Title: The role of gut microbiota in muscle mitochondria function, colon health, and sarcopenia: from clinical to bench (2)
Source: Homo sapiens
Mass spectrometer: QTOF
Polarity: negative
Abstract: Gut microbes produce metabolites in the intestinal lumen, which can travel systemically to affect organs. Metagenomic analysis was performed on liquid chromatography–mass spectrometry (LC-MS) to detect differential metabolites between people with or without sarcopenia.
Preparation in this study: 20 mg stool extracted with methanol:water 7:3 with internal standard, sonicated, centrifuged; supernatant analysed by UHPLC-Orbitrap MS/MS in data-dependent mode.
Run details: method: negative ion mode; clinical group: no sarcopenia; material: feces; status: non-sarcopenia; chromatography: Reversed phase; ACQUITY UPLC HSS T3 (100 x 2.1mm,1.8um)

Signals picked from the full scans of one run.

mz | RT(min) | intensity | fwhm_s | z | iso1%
213.186 | 9.98 | 8.7e2 | 4 | - | -
980.012 | 9.98 | 4.4e2 | 10 | - | -
595.287 | 9.98 | 3.6e2 | 3 | - | -
299.185 | 9.98 | 3.6e2 | 2 | - | -
243.899 | 9.99 | 3.3e2 | 5 | - | -
101.002 | 10.00 | 3.7e2 | 4 | - | -
174.967 | 10.00 | 2.8e2 | 9 | - | -
227.201 | 10.01 | 5.7e2 | 10 | - | -
361.239 | 10.01 | 4.2e2 | 5 | - | -
376.294 | 10.01 | 2.5e2 | 4 | - | -
256.845 | 10.02 | 2.9e2 | 8 | - | -
225.185 | 10.02 | 8.9e2 | 4 | - | -
983.989 | 10.02 | 2.9e2 | 13 | - | -
271.227 | 10.03 | 4.6e2 | 2 | - | -
257.211 | 10.03 | 4.6e2 | 4 | - | -
146.966 | 10.04 | 1.0e3 | 29 | - | -
469.912 | 10.06 | 3.0e2 | 3 | - | -
82.954 | 10.06 | 2.9e2 | 3 | - | -
209.949 | 10.06 | 2.8e2 | 5 | - | -
265.147 | 10.07 | 8.7e2 | 7 | - | -
433.217 | 10.07 | 3.8e2 | 4 | - | -
382.219 | 10.08 | 1.2e3 | 4 | - | -
955.967 | 10.08 | 4.3e2 | 35 | - | -
154.868 | 10.08 | 3.4e2 | 3 | - | -
138.891 | 10.08 | 3.0e2 | 5 | - | -
379.245 | 10.09 | 9.3e2 | 5 | - | -
595.492 | 10.09 | 5.0e2 | 2 | - | -
355.201 | 10.10 | 4.2e2 | 3 | - | -
157.863 | 10.10 | 4.0e2 | 5 | - | -
363.230 | 10.11 | 5.3e2 | 4 | - | -
387.273 | 10.11 | 4.1e2 | 3 | - | -
174.840 | 10.11 | 4.0e2 | 4 | - | -
589.301 | 10.11 | 3.2e2 | 4 | - | -
255.790 | 10.12 | 7.9e2 | 10 | - | -
213.186 | 10.12 | 5.6e2 | 3 | - | -
786.839 | 10.13 | 3.1e2 | 10 | - | -
295.227 | 10.14 | 3.5e2 | 3 | - | -
465.303 | 10.14 | 3.5e2 | 9 | - | -
307.203 | 10.17 | 3.7e2 | 2 | - | -
410.290 | 10.18 | 4.9e2 | 3 | - | -
236.816 | 10.19 | 3.7e2 | 3 | - | -
251.201 | 10.20 | 4.6e2 | 5 | - | -
353.227 | 10.20 | 3.4e2 | 3 | - | -
174.967 | 10.20 | 2.9e2 | 5 | - | -
375.274 | 10.21 | 9.1e2 | 4 | - | -
59.015 | 10.21 | 4.4e2 | 7 | - | -
351.230 | 10.22 | 1.1e3 | 3 | - | -
154.943 | 10.22 | 4.4e2 | 4 | - | -
249.963 | 10.23 | 4.1e2 | 8 | - | -
507.313 | 10.25 | 1.1e3 | 8 | 1 | 38
356.280 | 10.25 | 3.5e2 | 3 | - | -
217.854 | 10.26 | 4.1e2 | 5 | - | -
465.301 | 10.27 | 3.2e2 | 8 | - | -
227.201 | 10.27 | 3.1e2 | 5 | - | -
297.153 | 10.28 | 3.7e2 | 5 | - | -
199.850 | 10.30 | 4.7e2 | 12 | - | -
236.816 | 10.31 | 3.7e2 | 4 | - | -
234.819 | 10.33 | 9.1e2 | 12 | - | -
983.989 | 10.34 | 3.4e2 | 12 | - | -
554.120 | 10.36 | 4.2e2 | 4 | - | -
83.931 | 10.39 | 4.7e2 | 4 | - | -
334.251 | 10.39 | 4.0e2 | 3 | - | -
172.954 | 10.40 | 4.9e2 | 3 | - | -
768.861 | 10.40 | 4.4e2 | 278 | - | -
174.966 | 10.40 | 3.8e2 | 9 | - | -
96.959 | 10.40 | 3.3e2 | 6 | - | -
301.216 | 10.41 | 1.3e3 | 3 | - | -
97.931 | 10.41 | 1.0e3 | 6 | - | -
637.538 | 10.41 | 4.9e2 | 4 | - | -
160.939 | 10.41 | 2.7e2 | 4 | - | -
553.118 | 10.42 | 9.3e2 | 6 | - | -
101.925 | 10.42 | 6.8e2 | 7 | - | -
82.954 | 10.42 | 5.0e2 | 4 | - | -
138.890 | 10.44 | 8.7e2 | 12 | - | -
197.808 | 10.44 | 7.8e2 | 19 | - | -
199.804 | 10.44 | 5.3e2 | 15 | - | -
155.865 | 10.46 | 6.0e2 | 6 | - | -
255.791 | 10.46 | 3.8e2 | 3 | - | -
212.910 | 10.47 | 4.5e2 | 28 | - | -
153.868 | 10.49 | 7.7e2 | 6 | - | -
253.793 | 10.49 | 6.2e2 | 5 | - | -
103.977 | 10.50 | 6.1e2 | 6 | - | -
197.962 | 10.50 | 3.5e2 | 5 | - | -
83.931 | 10.50 | 2.8e2 | 3 | - | -
227.201 | 10.51 | 4.4e2 | 2 | - | -
174.966 | 10.52 | 2.9e2 | 4 | - | -
160.842 | 10.54 | 3.5e2 | 3 | - | -
553.116 | 10.55 | 4.6e2 | 2 | - | -
59.015 | 10.56 | 1.0e3 | 4 | - | -
453.193 | 10.56 | 8.8e2 | 3 | - | -
637.538 | 10.56 | 4.4e2 | 4 | - | -
371.152 | 10.56 | 5.8e2 | 3 | - | -
285.242 | 10.56 | 3.6e2 | 4 | - | -
334.222 | 10.57 | 1.0e3 | 4 | - | -
225.221 | 10.57 | 4.3e2 | 2 | - | -
249.962 | 10.57 | 3.2e2 | 12 | - | -
307.203 | 10.58 | 1.1e3 | 4 | - | -
382.295 | 10.58 | 5.4e2 | 7 | - | -
482.219 | 10.60 | 2.4e2 | 2 | - | -
445.290 | 10.61 | 3.5e2 | 3 | - | -
253.793 | 10.61 | 4.7e2 | 10 | - | -
255.791 | 10.61 | 3.5e2 | 3 | - | -
227.201 | 10.62 | 5.9e2 | 2 | - | -
155.865 | 10.62 | 3.9e2 | 8 | - | -
195.810 | 10.65 | 6.2e2 | 16 | - | -
387.285 | 10.66 | 7.3e2 | 3 | - | -
955.968 | 10.66 | 3.9e2 | 28 | - | -
360.266 | 10.66 | 9.6e2 | 4 | - | -
285.242 | 10.67 | 4.3e2 | 2 | - | -
103.977 | 10.69 | 3.1e2 | 6 | - | -
113.926 | 10.70 | 3.0e2 | 9 | - | -
599.365 | 10.72 | 5.9e2 | 15 | - | -
160.938 | 10.72 | 2.9e2 | 6 | - | -
656.881 | 10.72 | 2.6e2 | 5 | - | -
357.279 | 10.73 | 3.3e2 | 4 | - | -
441.296 | 10.74 | 8.7e2 | 3 | - | -
378.300 | 10.74 | 3.7e2 | 2 | - | -
327.231 | 10.76 | 5.8e2 | 3 | - | -
199.804 | 10.80 | 2.8e2 | 8 | - | -
253.217 | 10.82 | 5.2e2 | 4 | - | -
114.989 | 10.83 | 2.7e2 | 6 | - | -
235.820 | 10.85 | 4.8e2 | 13 | - | -
253.794 | 10.85 | 3.6e2 | 3 | - | -
786.839 | 10.85 | 3.0e2 | 31 | - | -
365.245 | 10.86 | 8.9e2 | 4 | - | -
162.913 | 10.87 | 5.9e2 | 25 | - | -
155.865 | 10.87 | 3.6e2 | 4 | - | -
656.880 | 10.89 | 2.4e2 | 4 | - | -
363.941 | 10.90 | 8.8e2 | 124 | - | -
113.926 | 10.90 | 5.1e2 | 13 | - | -
303.231 | 10.90 | 3.9e2 | 2 | - | -
101.925 | 10.93 | 3.0e2 | 5 | - | -
469.911 | 10.93 | 2.2e2 | 4 | - | -
253.793 | 10.94 | 3.4e2 | 4 | - | -
489.295 | 10.95 | 5.1e2 | 4 | - | -
241.216 | 10.95 | 4.4e2 | 3 | - | -
268.953 | 10.96 | 9.1e2 | 123 | - | -
236.816 | 10.96 | 6.1e2 | 34 | - | -
983.989 | 10.96 | 4.0e2 | 33 | - | -
114.989 | 10.97 | 3.6e2 | 3 | - | -
159.919 | 10.99 | 4.8e2 | 26 | - | -
217.854 | 11.01 | 5.4e2 | 2 | - | -
115.949 | 11.01 | 4.9e2 | 7 | - | -
258.864 | 11.01 | 4.5e2 | 16 | - | -
557.136 | 11.02 | 1.0e3 | 6 | - | -
160.938 | 11.02 | 9.9e2 | 6 | - | -
84.939 | 11.02 | 7.2e2 | 6 | - | -
428.291 | 11.02 | 6.0e2 | 5 | - | -
526.224 | 11.02 | 5.5e2 | 2 | - | -
97.931 | 11.03 | 8.8e2 | 7 | - | -
377.163 | 11.04 | 6.4e2 | 2 | - | -
172.954 | 11.04 | 5.9e2 | 4 | - | -
96.959 | 11.04 | 3.1e2 | 3 | - | -
497.255 | 11.04 | 2.9e2 | 4 | - | -
481.297 | 11.05 | 9.7e2 | 6 | - | -
392.316 | 11.05 | 9.6e2 | 6 | - | -
635.523 | 11.05 | 5.2e2 | 4 | 1 | 51
466.306 | 11.05 | 3.4e2 | 2 | - | -
82.954 | 11.06 | 6.5e2 | 4 | - | -
154.945 | 11.06 | 4.7e2 | 3 | - | -
325.183 | 11.07 | 1.3e3 | 5 | - | -
701.519 | 11.07 | 4.1e2 | 2 | - | -
469.911 | 11.07 | 3.2e2 | 10 | - | -
200.858 | 11.08 | 7.6e2 | 5 | - | -
386.196 | 11.08 | 5.0e2 | 2 | - | -
612.893 | 11.08 | 4.6e2 | 124 | - | -
553.138 | 11.09 | 7.0e2 | 5 | - | -
340.866 | 11.09 | 6.2e2 | 3 | - | -
178.843 | 11.10 | 3.8e2 | 2 | - | -
236.816 | 11.11 | 7.6e2 | 6 | - | -
235.820 | 11.11 | 4.2e2 | 6 | - | -
786.839 | 11.13 | 3.6e2 | 6 | - | -
146.966 | 11.16 | 3.5e2 | 7 | - | -
159.918 | 11.17 | 6.7e2 | 5 | - | -
417.296 | 11.18 | 8.8e2 | 3 | - | -
113.926 | 11.18 | 6.3e2 | 10 | - | -
210.999 | 11.18 | 4.1e2 | 8 | - | -
162.913 | 11.19 | 9.5e2 | 9 | - | -
101.925 | 11.20 | 4.9e2 | 5 | - | -
243.916 | 11.20 | 4.3e2 | 3 | - | -
340.866 | 11.20 | 5.4e2 | 4 | - | -
199.850 | 11.20 | 5.1e2 | 13 | - | -
86.954 | 11.20 | 3.5e2 | 6 | - | -
258.863 | 11.21 | 9.3e2 | 10 | - | -
243.899 | 11.21 | 4.5e2 | 4 | - | -
178.844 | 11.21 | 4.2e2 | 3 | - | -
115.949 | 11.21 | 3.9e2 | 4 | - | -
138.890 | 11.22 | 6.7e2 | 11 | - | -
235.819 | 11.25 | 3.3e2 | 7 | - | -
466.305 | 11.32 | 4.8e2 | 18 | - | -
443.311 | 11.35 | 6.7e2 | 4 | - | -
634.888 | 11.35 | 6.1e2 | 120 | - | -
153.867 | 11.36 | 2.9e2 | 3 | - | -
339.199 | 11.41 | 5.0e2 | 20 | - | -
465.302 | 11.43 | 1.3e3 | 16 | - | -
174.966 | 11.43 | 4.0e2 | 35 | - | -
431.310 | 11.44 | 6.2e2 | 4 | - | -
514.891 | 11.44 | 1.1e3 | 182 | - | -
190.944 | 11.45 | 3.6e2 | 18 | - | -
284.931 | 11.54 | 6.0e2 | 112 | - | -
491.311 | 11.54 | 9.5e2 | 4 | - | -
343.227 | 11.54 | 6.4e2 | 4 | - | -
528.241 | 11.55 | 7.7e2 | 4 | - | -
84.939 | 11.55 | 4.2e2 | 4 | - | -
97.932 | 11.55 | 4.1e2 | 15 | - | -
243.916 | 11.55 | 2.9e2 | 3 | - | -
469.911 | 11.58 | 2.5e2 | 3 | - | -
138.890 | 11.59 | 4.8e2 | 4 | - | -
103.977 | 11.60 | 3.3e2 | 5 | - | -
500.912 | 11.62 | 4.9e2 | 185 | - | -
339.200 | 11.64 | 4.2e2 | 12 | - | -
628.870 | 11.64 | 2.9e2 | 6 | - | -
430.307 | 11.69 | 4.1e2 | 2 | - | -
84.939 | 11.69 | 5.4e2 | 6 | - | -
520.908 | 11.70 | 9.3e2 | 95 | - | -
481.097 | 11.70 | 3.9e2 | 2 | - | -
118.927 | 11.71 | 9.8e2 | 5 | - | -
394.331 | 11.71 | 8.1e2 | 4 | - | -
563.100 | 11.71 | 5.9e2 | 3 | - | -
311.167 | 11.71 | 2.4e2 | 3 | - | -
379.178 | 11.72 | 1.2e3 | 2 | - | -
340.866 | 11.72 | 7.0e2 | 6 | - | -
529.866 | 11.72 | 6.1e2 | 125 | - | -
217.853 | 11.72 | 4.6e2 | 2 | - | -
557.455 | 11.72 | 3.8e2 | 4 | - | -
317.224 | 11.72 | 3.8e2 | 3 | - | -
199.850 | 11.72 | 3.7e2 | 3 | - | -
156.944 | 11.73 | 9.0e2 | 7 | - | -
204.970 | 11.76 | 5.6e2 | 81 | - | -
138.890 | 11.76 | 3.4e2 | 13 | - | -
146.966 | 11.76 | 3.0e2 | 5 | - | -
1036.991 | 11.77 | 6.7e2 | 248 | - | -
115.900 | 11.77 | 4.0e2 | 3 | - | -
79.958 | 11.77 | 3.0e2 | 10 | - | -
499.915 | 11.78 | 5.5e2 | 132 | - | -
234.819 | 11.79 | 6.6e2 | 5 | - | -
190.944 | 11.79 | 3.4e2 | 20 | - | -
114.990 | 11.79 | 4.2e2 | 43 | - | -
60.988 | 11.83 | 5.6e2 | 134 | - | -
393.275 | 11.83 | 4.3e2 | 2 | - | -
162.913 | 11.83 | 3.4e2 | 5 | - | -
650.865 | 11.84 | 6.0e2 | 141 | - | -
628.871 | 11.86 | 2.7e2 | 3 | - | -
770.861 | 11.89 | 4.5e2 | 147 | - | -
469.911 | 11.90 | 3.7e2 | 6 | - | -
786.838 | 11.90 | 3.2e2 | 18 | - | -
249.963 | 11.92 | 4.6e2 | 91 | - | -
174.967 | 11.92 | 3.7e2 | 16 | - | -
79.958 | 11.94 | 3.5e2 | 7 | - | -
364.938 | 11.98 | 8.0e2 | 105 | - | -
110.984 | 11.98 | 9.0e2 | 142 | - | -
226.977 | 11.98 | 9.0e2 | 79 | - | -
656.882 | 11.98 | 2.9e2 | 2 | - | -
620.451 | 12.00 | 4.0e2 | 16 | - | -
339.200 | 12.00 | 2.9e2 | 4 | - | -
557.455 | 12.02 | 3.7e2 | 8 | - | -
136.866 | 12.04 | 3.3e2 | 5 | - | -
469.911 | 12.05 | 2.6e2 | 3 | - | -
339.201 | 12.06 | 3.0e2 | 2 | - | -
103.977 | 12.07 | 1.1e3 | 4 | - | -
156.944 | 12.07 | 8.1e2 | 3 | - | -
243.916 | 12.07 | 5.1e2 | 2 | - | -
955.968 | 12.07 | 3.0e2 | 5 | - | -
201.906 | 12.08 | 1.2e3 | 2 | - | -
119.947 | 12.08 | 9.3e2 | 2 | - | -
197.962 | 12.08 | 9.3e2 | 3 | - | -
97.931 | 12.08 | 7.3e2 | 2 | - | -
485.280 | 12.08 | 6.6e2 | 2 | - | -
366.225 | 12.08 | 6.1e2 | 2 | - | -
79.958 | 12.08 | 4.7e2 | 7 | - | -
210.999 | 12.08 | 4.0e2 | 5 | - | -
101.002 | 12.09 | 1.2e3 | 4 | - | -
198.931 | 12.09 | 5.7e2 | 2 | - | -
276.991 | 12.09 | 4.2e2 | 2 | - | -
527.256 | 12.10 | 7.8e2 | 2 | - | -
337.235 | 12.10 | 6.2e2 | 2 | - | -
493.292 | 12.10 | 5.8e2 | 3 | - | -
181.072 | 12.10 | 4.9e2 | 9 | - | -
467.276 | 12.10 | 4.8e2 | 3 | - | -
413.290 | 12.10 | 3.5e2 | 3 | - | -
279.232 | 12.11 | 7.7e2 | 4 | - | -
269.248 | 12.11 | 5.7e2 | 8 | - | -
361.235 | 12.11 | 4.7e2 | 2 | - | -
138.019 | 12.11 | 4.4e2 | 2 | - | -
351.250 | 12.11 | 3.0e2 | 2 | - | -
255.232 | 12.12 | 1.3e3 | 4 | - | -
283.262 | 12.12 | 3.5e2 | 4 | - | -
381.007 | 12.13 | 1.2e3 | 2 | - | -
538.994 | 12.13 | 6.6e2 | 3 | - | -
599.004 | 12.14 | 8.8e2 | 3 | - | -
346.012 | 12.14 | 8.6e2 | 2 | - | -
412.985 | 12.14 | 4.8e2 | 4 | - | -
439.236 | 12.14 | 4.7e2 | 4 | - | -
696.980 | 12.14 | 4.3e2 | 4 | - | -
254.997 | 12.14 | 4.1e2 | 2 | - | -
674.990 | 12.15 | 1.1e3 | 3 | - | -
361.988 | 12.15 | 7.4e2 | 9 | - | -
756.992 | 12.15 | 7.3e2 | 2 | - | -
334.975 | 12.15 | 6.4e2 | 8 | - | -
352.942 | 12.15 | 4.9e2 | 9 | - | -
832.979 | 12.15 | 4.4e2 | 2 | - | -
774.966 | 12.15 | 4.3e2 | 3 | - | -
618.975 | 12.15 | 4.1e2 | 2 | - | -
536.972 | 12.16 | 1.2e3 | 3 | - | -
174.993 | 12.16 | 8.2e2 | 8 | - | -
156.982 | 12.16 | 7.2e2 | 6 | - | -
694.960 | 12.16 | 5.4e2 | 3 | - | -
129.024 | 12.16 | 4.4e2 | 7 | - | -
848.955 | 12.17 | 1.1e3 | 3 | - | -
772.970 | 12.17 | 1.1e3 | 3 | - | -
790.943 | 12.17 | 8.0e2 | 3 | - | -
554.945 | 12.17 | 5.8e2 | 4 | - | -
634.951 | 12.17 | 4.5e2 | 4 | - | -
982.901 | 12.17 | 4.2e2 | 2 | - | -
177.958 | 12.17 | 4.0e2 | 3 | - | -
792.941 | 12.17 | 3.6e2 | 2 | - | -
708.941 | 12.18 | 1.1e3 | 3 | - | -
632.955 | 12.18 | 8.6e2 | 4 | - | -
710.937 | 12.18 | 6.3e2 | 3 | - | -
370.918 | 12.18 | 5.8e2 | 5 | - | -
568.926 | 12.18 | 5.7e2 | 5 | - | -
570.920 | 12.18 | 5.1e2 | 3 | - | -
386.892 | 12.18 | 5.0e2 | 6 | - | -
396.957 | 12.18 | 4.3e2 | 5 | - | -
476.963 | 12.18 | 4.0e2 | 5 | - | -
428.962 | 12.18 | 3.8e2 | 4 | - | -
652.924 | 12.18 | 3.7e2 | 4 | - | -
588.894 | 12.18 | 3.5e2 | 2 | - | -
586.898 | 12.18 | 3.3e2 | 2 | - | -
368.922 | 12.18 | 8.0e2 | 6 | - | -
238.969 | 12.18 | 7.9e2 | 6 | - | -
414.929 | 12.18 | 7.2e2 | 5 | - | -
377.966 | 12.18 | 7.0e2 | 11 | - | -
413.912 | 12.18 | 6.5e2 | 7 | - | -
388.887 | 12.18 | 5.4e2 | 6 | - | -
131.973 | 12.18 | 5.4e2 | 6 | - | -
650.932 | 12.18 | 4.7e2 | 3 | - | -
190.984 | 12.18 | 3.9e2 | 4 | - | -
395.940 | 12.18 | 3.8e2 | 6 | - | -
492.962 | 12.18 | 3.3e2 | 3 | - | -
510.906 | 12.18 | 3.0e2 | 5 | - | -
270.974 | 12.19 | 1.1e3 | 10 | - | -
474.966 | 12.19 | 1.1e3 | 6 | - | -
175.963 | 12.19 | 8.1e2 | 7 | - | -
176.986 | 12.19 | 6.9e2 | 10 | - | -
415.907 | 12.19 | 5.0e2 | 4 | - | -
231.978 | 12.19 | 4.9e2 | 6 | - | -
212.927 | 12.20 | 1.1e3 | 9 | - | -
283.263 | 12.21 | 3.2e2 | 8 | - | -
379.961 | 12.22 | 8.0e2 | 9 | - | -
221.024 | 12.22 | 4.5e2 | 6 | - | -
151.061 | 12.22 | 4.2e2 | 9 | - | -
981.015 | 12.22 | 3.8e2 | 15 | - | -
237.950 | 12.23 | 1.1e3 | 8 | - | -
316.978 | 12.23 | 4.9e2 | 8 | - | -
372.886 | 12.23 | 4.6e2 | 10 | - | -
239.946 | 12.23 | 4.1e2 | 6 | - | -
263.035 | 12.23 | 3.5e2 | 5 | - | -
204.000 | 12.23 | 9.0e2 | 7 | - | -
214.896 | 12.25 | 6.2e2 | 10 | - | -
101.002 | 12.25 | 3.7e2 | 8 | - | -
381.957 | 12.26 | 4.5e2 | 8 | - | -
61.989 | 12.27 | 1.1e3 | 7 | - | -
276.931 | 12.27 | 6.4e2 | 8 | - | -
127.873 | 12.27 | 5.6e2 | 10 | - | -
197.963 | 12.27 | 3.5e2 | 2 | - | -
352.917 | 12.28 | 9.9e2 | 9 | - | -
350.947 | 12.28 | 6.0e2 | 11 | - | -
212.902 | 12.28 | 7.5e2 | 8 | - | -
103.977 | 12.28 | 5.7e2 | 8 | - | -
213.905 | 12.28 | 5.6e2 | 6 | - | -
129.870 | 12.28 | 5.0e2 | 7 | - | -
186.886 | 12.28 | 4.6e2 | 7 | - | -
370.890 | 12.28 | 4.0e2 | 8 | - | -
119.037 | 12.28 | 3.5e2 | 3 | - | -
296.899 | 12.28 | 2.3e2 | 3 | - | -
274.918 | 12.29 | 6.5e2 | 11 | - | -
215.901 | 12.29 | 3.8e2 | 6 | - | -
254.949 | 12.30 | 1.0e3 | 9 | - | -
240.924 | 12.30 | 9.7e2 | 4 | - | -
242.920 | 12.30 | 4.7e2 | 3 | - | -
190.979 | 12.30 | 4.2e2 | 7 | - | -
232.871 | 12.30 | 3.2e2 | 7 | - | -
188.882 | 12.31 | 5.3e2 | 8 | - | -
150.938 | 12.31 | 5.3e2 | 8 | - | -
148.968 | 12.32 | 4.9e2 | 12 | - | -
206.975 | 12.32 | 4.5e2 | 4 | - | -
114.950 | 12.32 | 3.3e2 | 5 | - | -
178.951 | 12.33 | 4.4e2 | 7 | - | -
172.831 | 12.33 | 3.7e2 | 4 | - | -
145.865 | 12.33 | 1.2e3 | 4 | - | -
189.861 | 12.33 | 1.1e3 | 4 | - | -
170.833 | 12.33 | 4.7e2 | 3 | - | -
159.939 | 12.33 | 4.2e2 | 7 | - | -
245.895 | 12.33 | 2.8e2 | 2 | - | -
143.868 | 12.34 | 1.2e3 | 4 | - | -
191.858 | 12.34 | 9.5e2 | 4 | - | -
194.956 | 12.34 | 9.4e2 | 10 | - | -
216.880 | 12.34 | 8.3e2 | 3 | - | -
177.913 | 12.34 | 7.3e2 | 4 | - | -
